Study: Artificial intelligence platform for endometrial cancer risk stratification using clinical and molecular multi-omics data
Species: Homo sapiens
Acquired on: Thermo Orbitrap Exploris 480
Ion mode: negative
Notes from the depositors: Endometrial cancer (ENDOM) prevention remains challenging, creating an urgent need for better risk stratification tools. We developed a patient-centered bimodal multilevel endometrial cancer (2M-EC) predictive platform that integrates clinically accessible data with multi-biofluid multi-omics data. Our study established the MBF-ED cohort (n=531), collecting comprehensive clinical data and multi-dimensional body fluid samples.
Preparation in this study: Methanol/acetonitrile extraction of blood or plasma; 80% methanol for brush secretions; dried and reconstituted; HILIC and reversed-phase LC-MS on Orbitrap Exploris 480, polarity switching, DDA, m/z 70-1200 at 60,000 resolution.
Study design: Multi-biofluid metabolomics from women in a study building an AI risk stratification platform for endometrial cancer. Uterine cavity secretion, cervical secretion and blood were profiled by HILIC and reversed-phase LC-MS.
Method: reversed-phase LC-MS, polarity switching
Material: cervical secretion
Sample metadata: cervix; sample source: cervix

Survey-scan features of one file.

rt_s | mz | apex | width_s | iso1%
528 | 820.552 | 4.7e6 | 64 | 37
528 | 411.252 | 2.9e6 | 3 | 22
529 | 301.217 | 7.6e7 | 4 | 21
529 | 323.168 | 3.1e6 | 13 | 23
529 | 309.174 | 2.0e8 | 4 | 15
529 | 436.283 | 6.8e7 | 4 | 23
529 | 115.076 | 7.6e6 | 12 | -
529 | 494.252 | 3.6e6 | 5 | 32
530 | 116.928 | 9.6e6 | 7 | -
531 | 299.201 | 1.1e7 | 4 | 22
531 | 415.321 | 3.9e6 | 3 | 29
531 | 438.300 | 3.0e6 | 3 | -
532 | 277.217 | 9.1e7 | 3 | 19
532 | 1068.729 | 7.0e6 | 6 | 67
533 | 311.168 | 6.1e8 | 7 | 19
533 | 462.298 | 1.8e7 | 4 | 23
533 | 115.076 | 7.0e6 | 3 | 11
533 | 275.168 | 5.6e6 | 8 | 22
533 | 183.012 | 5.3e6 | 6 | 10
533 | 544.267 | 4.1e6 | 5 | 27
533 | 115.921 | 1.9e7 | 11 | -
533 | 619.288 | 1.1e7 | 4 | 28
533 | 101.934 | 4.9e6 | 12 | -
533 | 121.029 | 4.0e6 | 42 | 10
534 | 353.200 | 1.3e8 | 4 | 16
534 | 100.933 | 4.0e7 | 12 | -
534 | 666.059 | 9.6e6 | 6 | 45
534 | 239.201 | 5.9e6 | 4 | 14
534 | 573.331 | 3.1e6 | 4 | 28
535 | 115.076 | 7.7e6 | 5 | 10
535 | 529.304 | 6.5e6 | 4 | 33
535 | 485.278 | 1.2e7 | 3 | 30
536 | 397.226 | 5.8e7 | 4 | 20
536 | 441.252 | 2.4e7 | 4 | 23
536 | 421.226 | 7.5e6 | 4 | 25
537 | 327.233 | 6.1e7 | 3 | 26
537 | 488.314 | 5.2e6 | 3 | 31
538 | 520.267 | 2.2e7 | 5 | 29
538 | 595.288 | 7.0e6 | 5 | 32
538 | 497.324 | 3.9e6 | 4 | 24
538 | 433.236 | 3.7e6 | 5 | 25
539 | 291.200 | 4.0e7 | 11 | 16
539 | 223.028 | 7.5e6 | 3 | -
539 | 239.060 | 3.0e6 | 4 | -
539 | 819.548 | 9.8e6 | 62 | -
539 | 351.184 | 4.3e6 | 3 | 23
540 | 307.227 | 2.0e7 | 3 | 23
540 | 508.340 | 1.3e7 | 3 | 26
540 | 582.377 | 1.2e7 | 3 | 37
540 | 116.928 | 1.2e7 | 4 | -
541 | 984.762 | 3.1e6 | 4 | 92
541 | 585.351 | 3.1e6 | 3 | 38
541 | 301.217 | 1.0e9 | 4 | 22
541 | 227.201 | 5.3e8 | 3 | 15
541 | 100.933 | 5.1e7 | 5 | -
541 | 83.025 | 1.1e7 | 11 | 6
541 | 1058.777 | 1.1e7 | 4 | 65
541 | 115.076 | 7.4e6 | 3 | -
541 | 824.580 | 6.0e6 | 3 | 50
543 | 453.298 | 4.7e6 | 4 | 26
543 | 271.228 | 2.2e7 | 5 | 19
544 | 303.233 | 4.5e8 | 3 | 22
544 | 1060.789 | 4.1e6 | 6 | 64
544 | 507.273 | 3.0e6 | 4 | -
545 | 333.228 | 4.2e6 | 3 | -
545 | 480.309 | 6.5e7 | 3 | 25
545 | 321.220 | 7.6e6 | 4 | 19
545 | 337.184 | 3.4e6 | 11 | -
545 | 722.512 | 2.8e6 | 9 | 46
546 | 116.928 | 2.0e7 | 11 | -
546 | 101.934 | 8.5e6 | 14 | -
546 | 329.248 | 7.6e6 | 3 | -
546 | 546.283 | 7.2e6 | 5 | 30
546 | 280.264 | 3.6e6 | 3 | -
547 | 325.184 | 9.1e8 | 5 | 19
547 | 115.921 | 3.3e7 | 13 | -
547 | 409.272 | 8.0e6 | 3 | 23
547 | 183.012 | 6.1e6 | 5 | -
547 | 1082.745 | 4.6e6 | 7 | 64
547 | 116.921 | 3.6e6 | 18 | -
547 | 621.304 | 3.4e6 | 3 | 37
547 | 293.179 | 4.2e8 | 4 | 15
547 | 253.217 | 6.8e7 | 6 | 17
548 | 242.176 | 8.0e6 | 3 | -
548 | 365.246 | 6.5e6 | 5 | 17
549 | 485.282 | 3.2e8 | 4 | 32
549 | 83.025 | 1.4e7 | 5 | -
549 | 433.236 | 3.3e6 | 5 | 35
550 | 279.233 | 1.2e9 | 3 | 19
550 | 1036.793 | 5.8e6 | 4 | 59
551 | 341.179 | 4.4e6 | 6 | 16
551 | 115.076 | 8.7e6 | 13 | -
552 | 269.212 | 8.1e6 | 5 | 18
553 | 305.215 | 6.6e7 | 9 | 17
553 | 83.025 | 1.8e7 | 2 | -
553 | 242.176 | 1.4e7 | 3 | 14
553 | 842.590 | 1.2e7 | 15 | 52
553 | 329.248 | 6.9e6 | 3 | 24
553 | 768.554 | 5.5e6 | 15 | 43
553 | 157.123 | 4.9e6 | 3 | -
553 | 892.606 | 4.2e6 | 12 | 61
554 | 453.298 | 4.1e6 | 5 | 20
554 | 541.351 | 2.9e6 | 5 | 32
555 | 241.217 | 2.1e8 | 3 | 16
555 | 445.332 | 4.9e6 | 8 | -
555 | 305.248 | 5.9e7 | 3 | 22
555 | 89.024 | 3.7e6 | 55 | -
556 | 115.921 | 3.5e7 | 5 | -
556 | 845.564 | 5.4e6 | 17 | 49
557 | 464.314 | 4.5e7 | 3 | 26
557 | 83.025 | 1.7e7 | 7 | -
557 | 571.288 | 1.2e7 | 4 | 36
557 | 268.228 | 6.7e6 | 3 | 15
557 | 267.233 | 1.5e7 | 5 | 19
557 | 537.415 | 5.5e6 | 4 | 47
557 | 490.330 | 4.1e6 | 3 | 34
558 | 100.934 | 7.7e7 | 11 | -
559 | 337.205 | 1.9e8 | 4 | 19
559 | 99.926 | 4.7e6 | 21 | -
559 | 597.304 | 1.1e7 | 4 | 28
559 | 857.517 | 5.2e6 | 14 | -
560 | 339.199 | 7.4e8 | 5 | 21
560 | 115.077 | 7.2e6 | 6 | -
560 | 1096.760 | 3.7e6 | 5 | 71
560 | 467.374 | 3.2e6 | 5 | 32
560 | 362.237 | 3.0e6 | 4 | -
561 | 522.283 | 1.1e8 | 5 | 28
561 | 435.251 | 1.9e7 | 5 | 24
561 | 183.012 | 3.9e6 | 5 | -
561 | 100.933 | 8.1e7 | 3 | -
561 | 115.921 | 3.9e7 | 5 | -
561 | 331.264 | 1.6e7 | 3 | 24
561 | 417.210 | 3.5e6 | 7 | 30
562 | 116.921 | 5.0e6 | 11 | -
562 | 601.362 | 4.2e6 | 3 | 32
562 | 355.194 | 3.6e6 | 5 | 19
562 | 303.200 | 2.9e6 | 5 | 14
563 | 381.231 | 1.2e8 | 3 | 20
563 | 116.928 | 2.3e7 | 11 | -
563 | 83.025 | 2.1e7 | 10 | -
563 | 132.923 | 7.6e6 | 27 | -
563 | 434.294 | 2.9e6 | 4 | -
563 | 557.336 | 6.4e6 | 4 | 32
564 | 473.282 | 1.1e8 | 4 | 31
564 | 425.257 | 6.2e7 | 3 | 24
564 | 513.310 | 1.5e7 | 4 | 25
564 | 102.932 | 3.0e6 | 25 | -
564 | 469.284 | 3.0e7 | 4 | 26
564 | 525.355 | 4.4e6 | 5 | 31
564 | 509.288 | 3.1e6 | 4 | -
566 | 319.231 | 4.4e7 | 5 | 17
566 | 101.934 | 1.2e7 | 17 | 12
566 | 346.242 | 4.2e6 | 4 | 23
566 | 102.932 | 3.4e6 | 10 | -
566 | 96.960 | 3.3e6 | 30 | -
566 | 373.253 | 3.1e6 | 4 | -
566 | 255.233 | 2.8e9 | 4 | 17
566 | 115.921 | 4.8e7 | 15 | -
566 | 116.928 | 2.5e7 | 14 | -
566 | 459.327 | 8.7e6 | 3 | 33
566 | 511.473 | 7.4e6 | 3 | 52
566 | 1012.794 | 6.4e6 | 5 | 65
566 | 117.929 | 4.4e6 | 12 | -
566 | 342.247 | 3.7e6 | 7 | -
568 | 116.921 | 5.9e6 | 6 | -
568 | 1038.808 | 3.6e6 | 5 | 62
568 | 160.893 | 3.5e6 | 97 | -
568 | 248.581 | 3.2e6 | 16 | -
568 | 281.248 | 5.2e8 | 4 | 19
568 | 481.330 | 9.0e6 | 4 | 29
568 | 99.926 | 6.0e6 | 13 | -
569 | 100.934 | 9.7e7 | 15 | -
569 | 101.934 | 1.2e7 | 9 | -
569 | 299.259 | 7.9e6 | 4 | 22
569 | 162.893 | 5.4e6 | 97 | -
570 | 248.080 | 1.1e7 | 19 | -
570 | 98.939 | 4.9e6 | 30 | -
570 | 230.062 | 4.0e6 | 65 | -
570 | 315.280 | 3.4e6 | 3 | -
570 | 307.264 | 2.3e7 | 3 | 21
570 | 855.586 | 4.0e6 | 10 | 48
570 | 159.894 | 3.2e6 | 95 | -
571 | 353.215 | 5.0e6 | 10 | 22
572 | 816.575 | 4.3e6 | 11 | 57
572 | 701.460 | 3.0e6 | 7 | 34
572 | 321.210 | 3.1e7 | 4 | 19
572 | 437.303 | 9.8e6 | 5 | 26
573 | 349.251 | 1.2e7 | 5 | 16
574 | 657.434 | 4.4e6 | 6 | 31
574 | 593.478 | 4.1e6 | 10 | 47
574 | 96.960 | 3.3e6 | 7 | -
574 | 83.025 | 2.1e7 | 9 | -
575 | 393.277 | 1.1e7 | 4 | 22
575 | 525.356 | 5.9e6 | 7 | 27
575 | 613.408 | 4.4e6 | 5 | 35
576 | 489.277 | 4.8e6 | 3 | 22
576 | 829.570 | 4.2e6 | 9 | 62
576 | 569.382 | 5.4e6 | 4 | 28
578 | 269.248 | 1.5e8 | 3 | 19
578 | 481.330 | 6.3e6 | 4 | 29
